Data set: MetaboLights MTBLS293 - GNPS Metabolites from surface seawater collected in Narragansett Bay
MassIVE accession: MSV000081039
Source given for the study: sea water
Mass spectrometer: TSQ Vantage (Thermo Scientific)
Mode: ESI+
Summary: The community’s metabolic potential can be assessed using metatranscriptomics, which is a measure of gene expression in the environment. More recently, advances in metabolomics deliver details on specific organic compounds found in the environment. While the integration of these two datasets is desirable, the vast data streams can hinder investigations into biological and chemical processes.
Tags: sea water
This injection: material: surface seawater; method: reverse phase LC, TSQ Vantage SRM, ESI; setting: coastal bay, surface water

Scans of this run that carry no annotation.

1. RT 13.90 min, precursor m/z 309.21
116.947; 116
135.098; 161
148.969; 54
211.151; 56
212.156; 121
227.217; 126
249.761; 94
251.220; 144
268.033; 260
273.263; 154
274.081; 75
279.183; 57
291.162; 999
292.285; 205

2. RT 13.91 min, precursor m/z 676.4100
245.267; 144
331.012; 91
333.346; 214
377.259; 194
491.566; 87
509.403; 257
542.750; 96
544.895; 166
605.288; 100
640.041; 80
641.228; 999
641.779; 88
657.716; 143
659.316; 84

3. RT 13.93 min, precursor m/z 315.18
149.069; 148
185.168; 96
197.101; 102
199.205; 95
201.204; 124
225.040; 95
237.061; 110
241.033; 281
255.175; 826
258.932; 109
261.056; 114
269.298; 138
279.080; 469
297.119; 999

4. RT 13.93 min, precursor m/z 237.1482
107.052; 83
131.075; 76
133.006; 64
149.075; 73
151.002; 80
159.174; 55
160.081; 68
161.110; 62
168.918; 163
175.143; 93
179.176; 65
182.919; 64
203.187; 123
221.067; 999

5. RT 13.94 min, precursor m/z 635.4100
265.172; 273
330.298; 321
409.455; 316
461.372; 270
475.086; 164
520.321; 166
568.804; 383
592.356; 264
597.739; 999
598.652; 284
612.937; 171
617.082; 438
618.317; 393
626.272; 466

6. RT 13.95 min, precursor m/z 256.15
109.087; 13
130.130; 48
156.084; 16
179.093; 28
197.156; 11
215.054; 55
221.113; 41
228.209; 15
238.151; 125
239.050; 999
241.151; 22

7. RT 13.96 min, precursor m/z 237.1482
136.072; 72
150.158; 38
159.075; 148
160.027; 999
162.095; 39
164.093; 92
174.007; 91
178.187; 332
181.024; 75
182.173; 244
192.100; 96
194.899; 45
210.153; 70
220.138; 485

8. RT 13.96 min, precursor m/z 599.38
220.933; 292
340.002; 195
352.722; 147
427.262; 209
427.929; 185
463.271; 277
474.489; 271
537.497; 246
540.683; 154
542.305; 203
547.761; 164
581.671; 584
582.248; 332
590.713; 999

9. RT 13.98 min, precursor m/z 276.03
159.928; 35
204.055; 32
205.200; 33
213.112; 64
214.974; 117
229.273; 56
230.079; 45
231.081; 93
232.199; 78
234.824; 999
247.061; 55
257.112; 47
258.172; 309
259.033; 127

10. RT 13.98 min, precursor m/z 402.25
210.233; 248
254.846; 429
275.095; 503
313.229; 552
331.327; 267
348.683; 551
349.326; 575
356.972; 478
359.051; 235
360.716; 640
367.157; 999
384.152; 819
384.790; 590
385.322; 735

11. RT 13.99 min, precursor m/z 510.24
277.092; 121
351.336; 508
368.739; 63
369.277; 999
377.232; 18
456.148; 17
457.232; 42
467.512; 46
474.127; 35
474.805; 20
492.003; 568
492.597; 17
493.305; 44
501.599; 23

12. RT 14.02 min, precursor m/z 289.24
144.930; 141
164.977; 76
173.126; 163
202.972; 82
205.029; 176
211.089; 158
229.290; 377
233.125; 447
243.143; 111
244.264; 99
248.067; 345
253.092; 241
271.124; 999
272.101; 168

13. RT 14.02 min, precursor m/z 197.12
92.922; 23
94.899; 168
118.996; 33
120.992; 58
134.960; 138
136.925; 104
141.141; 59
150.897; 31
155.056; 40
155.904; 59
161.208; 124
176.035; 45
179.045; 999
184.974; 39

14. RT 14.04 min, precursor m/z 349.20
149.075; 88
243.258; 61
249.123; 78
251.227; 64
257.223; 88
267.264; 47
271.128; 52
285.188; 278
298.106; 57
303.110; 415
307.236; 55
313.221; 401
317.082; 61
331.154; 999

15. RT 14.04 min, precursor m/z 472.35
177.061; 25
204.997; 16
305.381; 18
359.102; 19
385.062; 19
390.450; 15
426.017; 17
427.016; 117
436.264; 105
437.452; 56
453.097; 15
454.019; 98
455.134; 999
463.912; 12

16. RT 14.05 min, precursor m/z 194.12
57.924; 70
99.993; 48
122.912; 11
134.967; 324
147.938; 13
151.924; 56
152.830; 999
159.123; 22
166.054; 58
177.050; 25

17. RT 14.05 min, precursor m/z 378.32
145.108; 84
216.766; 106
226.105; 80
244.159; 48
247.149; 69
274.912; 63
288.999; 92
324.198; 72
332.703; 48
333.401; 53
342.261; 109
346.951; 62
360.335; 481
361.067; 999

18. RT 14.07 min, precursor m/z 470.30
184.159; 26
215.043; 155
346.965; 23
424.865; 12
425.430; 17
433.904; 28
435.176; 477
451.210; 20
452.193; 27
453.162; 999
461.161; 20

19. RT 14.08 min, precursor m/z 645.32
197.254; 231
309.999; 220
321.259; 250
483.207; 443
507.420; 187
592.270; 536
593.093; 381
608.906; 350
609.530; 151
610.321; 243
626.747; 881
627.384; 905
630.410; 999
635.781; 304

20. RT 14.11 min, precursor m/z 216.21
156.138; 82
160.073; 107
162.121; 67
170.104; 204
171.147; 248
173.907; 106
174.865; 458
188.034; 45
195.217; 483
196.071; 67
198.007; 999
199.142; 431
201.180; 61
207.824; 103

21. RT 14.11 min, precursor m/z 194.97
57.997; 39
88.863; 46
107.119; 20
121.092; 27
133.006; 28
134.917; 158
138.080; 54
148.998; 51
152.094; 35
152.860; 54
153.844; 999
171.859; 25
177.038; 143
186.105; 23

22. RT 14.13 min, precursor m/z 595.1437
232.945; 27
286.985; 999
291.022; 125
309.055; 502
366.705; 22
375.317; 38
407.032; 72
537.767; 44
549.199; 100
551.224; 74
558.036; 42
559.714; 76
577.403; 215
578.292; 106

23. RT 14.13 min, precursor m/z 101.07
59.015; 718
59.799; 999
83.009; 160
91.977; 94

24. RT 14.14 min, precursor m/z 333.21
133.076; 24
173.055; 24
183.113; 40
213.014; 36
219.149; 31
251.084; 38
261.077; 33
269.308; 24
273.231; 39
279.186; 115
287.292; 40
297.110; 446
315.123; 999
316.130; 84

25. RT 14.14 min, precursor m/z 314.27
176.908; 19
206.057; 10
233.051; 16
236.996; 50
248.310; 37
255.282; 27
260.271; 48
266.224; 256
278.170; 585
278.985; 34
296.210; 999
297.018; 75

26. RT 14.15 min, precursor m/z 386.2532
171.085; 89
199.223; 197
201.067; 145
213.066; 142
261.083; 211
279.263; 213
297.070; 567
315.184; 961
323.003; 137
332.274; 420
333.155; 999
343.151; 127
351.115; 424
368.335; 193

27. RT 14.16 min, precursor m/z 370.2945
121.161; 69
123.041; 999
149.007; 67
154.138; 253
191.182; 59
199.003; 350
201.978; 71
217.136; 102
259.009; 60
306.012; 54
347.889; 65
351.280; 63
352.374; 174
353.175; 234

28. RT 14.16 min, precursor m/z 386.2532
190.118; 149
209.961; 107
217.238; 99
218.060; 298
298.268; 367
316.273; 999
332.767; 132
334.169; 431
337.726; 107
341.212; 146
342.132; 108
351.761; 166
369.218; 829
379.000; 101

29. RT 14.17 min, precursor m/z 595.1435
286.944; 999
288.095; 839
291.168; 96
292.347; 95
309.077; 523
309.990; 452
334.981; 88
339.272; 177
407.093; 162
413.463; 260
476.924; 68
481.787; 65
585.000; 116
586.886; 137

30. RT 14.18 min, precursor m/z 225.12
68.924; 291
124.994; 999
143.079; 566
149.019; 316
165.082; 321
175.081; 96
179.216; 93
179.926; 131
183.955; 324
189.207; 244
197.073; 136
203.987; 521
207.093; 745
212.758; 83

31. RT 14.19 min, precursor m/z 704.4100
475.414; 999
538.841; 729
608.447; 118
615.194; 244
640.917; 58
657.667; 84
668.753; 920

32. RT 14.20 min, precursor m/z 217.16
120.899; 129
126.975; 183
128.938; 198
142.978; 139
145.069; 117
147.094; 145
155.110; 119
171.134; 163
173.056; 152
175.116; 157
176.046; 168
189.049; 145
195.997; 264
199.055; 999

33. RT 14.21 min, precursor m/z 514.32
215.088; 142
222.968; 50
321.336; 47
391.163; 57
435.222; 35
449.438; 48
456.121; 73
479.206; 936
496.021; 64
497.084; 999
497.776; 24
505.230; 147
505.755; 49
508.232; 36

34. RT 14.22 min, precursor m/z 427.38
128.985; 254
147.079; 55
209.849; 43
257.095; 59
268.991; 999
287.083; 413
312.127; 43
315.133; 88
342.276; 41
353.313; 41
391.812; 95
409.035; 247
410.163; 83
417.317; 58

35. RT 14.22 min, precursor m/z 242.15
99.109; 77
156.039; 51
160.195; 58
190.118; 80
195.990; 295
197.148; 74
200.921; 380
205.224; 119
206.105; 159
214.254; 85
221.166; 196
225.060; 999
227.214; 24
230.262; 142

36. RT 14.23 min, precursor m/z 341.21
132.938; 269
161.099; 463
162.981; 167
197.131; 166
211.263; 191
221.096; 199
249.148; 206
257.110; 359
267.264; 340
277.209; 203
285.216; 748
305.085; 155
313.228; 197
323.108; 999

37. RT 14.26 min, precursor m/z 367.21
159.053; 45
174.932; 43
175.847; 54
212.037; 180
213.228; 92
272.275; 97
284.352; 44
312.289; 50
320.981; 148
323.161; 75
325.821; 62
331.125; 303
335.012; 99
349.028; 999

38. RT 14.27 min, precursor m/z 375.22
163.107; 49
171.899; 12
211.146; 19
223.154; 180
233.122; 16
263.213; 19
268.324; 13
276.056; 18
293.227; 129
311.232; 56
321.915; 11
329.205; 27
339.320; 140
357.139; 999

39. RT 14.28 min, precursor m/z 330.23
125.091; 497
129.943; 110
184.912; 85
224.857; 148
231.198; 86
241.072; 109
263.101; 136
270.125; 494
277.158; 260
284.257; 86
294.034; 333
295.168; 497
312.098; 999
312.814; 430

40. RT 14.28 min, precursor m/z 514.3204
215.121; 276
251.201; 31
328.115; 36
331.406; 40
366.654; 40
380.985; 33
392.121; 45
401.249; 51
416.173; 35
469.428; 42
480.289; 681
497.119; 160
498.126; 999
498.835; 65

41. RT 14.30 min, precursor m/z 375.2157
133.058; 32
223.094; 101
224.172; 95
226.097; 55
277.890; 28
293.988; 102
304.266; 40
312.388; 57
340.085; 102
355.145; 29
357.131; 125
358.039; 999
358.971; 53
367.131; 36

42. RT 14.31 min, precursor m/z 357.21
133.112; 122
163.043; 429
205.167; 238
213.159; 133
222.907; 999
235.175; 222
293.173; 150
311.044; 266
316.034; 251
321.201; 158
339.186; 908
341.878; 118
343.065; 141
348.758; 102

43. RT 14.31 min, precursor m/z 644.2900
281.942; 94
319.195; 213
453.322; 172
493.917; 299
532.828; 342
551.362; 651
562.008; 260
572.944; 252
591.295; 994
609.249; 141
621.829; 283
626.035; 999
634.617; 742
636.257; 223

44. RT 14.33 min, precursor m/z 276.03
146.814; 108
173.989; 75
198.158; 53
203.956; 102
215.211; 199
231.013; 169
233.159; 87
234.796; 999
238.094; 60
238.995; 70
257.257; 157
258.073; 521
258.914; 96
266.906; 64

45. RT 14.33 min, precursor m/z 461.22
335.196; 999
336.087; 180
443.331; 13

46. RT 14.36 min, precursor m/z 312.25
134.990; 20
230.153; 12
264.124; 375
270.922; 17
276.226; 348
294.218; 999
303.728; 12

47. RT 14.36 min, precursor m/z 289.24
108.901; 86
123.167; 69
144.872; 142
147.121; 92
151.167; 82
187.138; 64
195.057; 112
225.211; 104
233.000; 210
244.256; 95
247.933; 226
253.063; 177
268.916; 188
271.023; 999

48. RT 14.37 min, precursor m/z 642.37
303.133; 62
391.130; 63
494.865; 31
495.435; 66
502.915; 23
544.785; 38
573.250; 26
588.222; 54
589.383; 26
592.197; 30
604.729; 217
607.317; 999
624.360; 91
625.224; 613

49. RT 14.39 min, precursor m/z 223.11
68.919; 232
82.931; 530
108.942; 37
125.012; 542
138.989; 32
163.092; 999
167.134; 38
176.980; 942
178.191; 33
181.138; 43
181.950; 146
195.043; 57
202.060; 31
205.095; 319

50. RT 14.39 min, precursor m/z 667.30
221.255; 124
321.094; 156
339.157; 355
372.385; 150
513.433; 999
514.529; 71
544.949; 88
575.558; 136
603.427; 144
607.250; 31
629.009; 146
649.291; 336
657.919; 290

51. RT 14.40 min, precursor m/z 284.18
123.067; 33
134.025; 67
135.021; 55
136.058; 42
178.055; 61
185.159; 45
212.158; 58
225.249; 41
238.186; 49
238.999; 999
243.012; 126
247.194; 37
248.287; 42
266.146; 222

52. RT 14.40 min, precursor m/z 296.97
194.886; 218
198.052; 87
209.153; 85
232.010; 98
237.134; 161
251.129; 229
261.312; 183
269.121; 104
278.196; 894
279.022; 999
280.150; 141
281.056; 94
284.735; 161
288.273; 192

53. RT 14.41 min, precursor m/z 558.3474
215.134; 202
303.351; 19
347.196; 80
391.341; 61
433.107; 14
435.166; 82
479.334; 34
523.249; 999
532.493; 17
534.094; 12
541.120; 809

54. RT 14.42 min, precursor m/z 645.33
266.732; 353
393.426; 277
419.199; 218
429.254; 529
458.907; 198
556.636; 299
576.649; 318
584.957; 517
595.281; 261
599.266; 299
609.022; 651
613.579; 279
621.953; 266
627.210; 999

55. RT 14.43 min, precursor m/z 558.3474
215.092; 245
215.893; 50
260.199; 46
347.186; 68
385.118; 37
391.334; 104
435.112; 81
436.002; 18
479.322; 32
523.266; 774
524.324; 907
541.146; 999
542.227; 649
550.369; 41

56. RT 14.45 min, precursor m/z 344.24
210.970; 149
227.245; 56
233.104; 176
237.145; 176
251.078; 391
255.091; 192
273.169; 662
291.123; 999
302.013; 57
303.050; 75
309.065; 498
313.200; 51
326.227; 384
327.008; 103

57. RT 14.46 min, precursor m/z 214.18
120.894; 112
123.007; 95
136.016; 248
155.867; 72
157.085; 83
158.101; 585
167.911; 999
170.955; 157
173.010; 604
186.085; 126
193.110; 352
196.051; 134
197.019; 201
205.139; 188

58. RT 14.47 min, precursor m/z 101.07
58.827; 427
59.872; 999
73.120; 74
82.846; 214

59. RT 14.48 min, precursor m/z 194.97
57.967; 30
132.889; 32
134.937; 225
137.013; 16
138.096; 34
149.005; 54
152.148; 16
153.110; 97
153.834; 999
163.095; 23
167.054; 24
171.884; 27
175.935; 19
177.134; 145

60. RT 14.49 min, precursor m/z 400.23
183.077; 274
185.090; 179
197.203; 236
215.073; 188
235.108; 151
269.168; 192
283.227; 200
311.229; 606
329.154; 999
341.254; 150
347.318; 494
357.170; 154
365.001; 708
382.055; 342
